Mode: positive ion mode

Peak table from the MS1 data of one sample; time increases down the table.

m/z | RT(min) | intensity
625.524 | 10.11 | 2.8e4
701.606 | 10.11 | 2.7e4
860.319 | 10.11 | 2.6e4
718.579 | 10.14 | 1.4e5
582.549 | 10.14 | 8.9e4
677.587 | 10.14 | 5.8e4
602.522 | 10.14 | 5.5e4
855.374 | 10.14 | 4.8e4
433.407 | 10.14 | 4.7e4
512.453 | 10.14 | 3.8e4
516.481 | 10.14 | 3.4e4
891.649 | 10.14 | 2.5e4
633.557 | 10.14 | 2.4e4
670.521 | 10.17 | 1.7e5
692.659 | 10.17 | 4.2e4
769.622 | 10.17 | 4.1e4
407.427 | 10.17 | 2.6e4
656.617 | 10.19 | 6.4e4
569.538 | 10.19 | 4.8e4
710.565 | 10.19 | 3.1e4
618.491 | 10.19 | 3.0e4
841.616 | 10.19 | 2.9e4
835.620 | 10.22 | 1.2e5
616.476 | 10.22 | 1.1e5
310.312 | 10.22 | 1.0e5
653.537 | 10.22 | 9.0e4
816.596 | 10.22 | 7.2e4
293.249 | 10.22 | 6.3e4
717.559 | 10.22 | 5.1e4
689.608 | 10.22 | 4.3e4
526.522 | 10.22 | 4.2e4
862.586 | 10.22 | 3.5e4
806.642 | 10.22 | 3.5e4
799.551 | 10.22 | 2.4e4
854.580 | 10.25 | 9.1e4
719.604 | 10.25 | 8.5e4
564.538 | 10.25 | 7.8e4
592.476 | 10.25 | 6.0e4
814.604 | 10.25 | 2.9e4
524.508 | 10.25 | 2.8e4
756.598 | 10.25 | 2.8e4
644.600 | 10.25 | 2.6e4
646.522 | 10.25 | 2.5e4
684.538 | 10.25 | 2.5e4
818.610 | 10.28 | 1.1e5
750.605 | 10.28 | 1.1e5
810.604 | 10.28 | 9.3e4
679.602 | 10.28 | 6.7e4
519.311 | 10.28 | 6.5e4
396.422 | 10.28 | 5.8e4
191.180 | 10.28 | 5.7e4
834.606 | 10.28 | 5.4e4
605.243 | 10.28 | 4.4e4
1026.654 | 10.28 | 3.0e4
217.196 | 10.28 | 3.0e4
855.620 | 10.28 | 2.7e4
883.542 | 10.28 | 2.3e4
861.638 | 10.31 | 7.5e4
748.532 | 10.31 | 7.3e4
561.528 | 10.31 | 6.1e4
742.579 | 10.33 | 1.8e5
490.428 | 10.33 | 1.6e5
207.103 | 10.33 | 1.2e5
772.590 | 10.33 | 7.9e4
474.469 | 10.33 | 6.3e4
614.526 | 10.33 | 2.9e4
792.594 | 10.36 | 1.7e5
538.522 | 10.36 | 1.3e5
691.553 | 10.36 | 1.2e5
901.553 | 10.36 | 5.5e4
727.622 | 10.36 | 5.2e4
880.597 | 10.36 | 4.3e4
742.543 | 10.36 | 4.2e4
613.524 | 10.36 | 3.3e4
631.497 | 10.36 | 3.2e4
555.481 | 10.36 | 2.6e4
505.486 | 10.36 | 2.6e4
632.502 | 10.36 | 2.6e4
713.610 | 10.36 | 2.5e4
520.655 | 10.39 | 1.9e5
520.575 | 10.39 | 1.8e5
584.564 | 10.39 | 1.7e5
560.506 | 10.39 | 1.5e5
264.270 | 10.39 | 1.5e5
596.575 | 10.39 | 1.1e5
520.606 | 10.39 | 9.0e4
640.612 | 10.39 | 6.8e4
562.524 | 10.39 | 6.1e4
704.566 | 10.39 | 5.4e4
563.522 | 10.39 | 5.1e4
705.572 | 10.39 | 4.0e4
520.684 | 10.39 | 3.9e4
531.500 | 10.39 | 3.3e4
490.500 | 10.39 | 3.0e4
662.517 | 10.39 | 2.7e4
520.710 | 10.39 | 2.6e4
1071.813 | 10.42 | 9.2e4
544.516 | 10.42 | 5.5e4
575.555 | 10.42 | 5.0e4
703.601 | 10.42 | 4.1e4
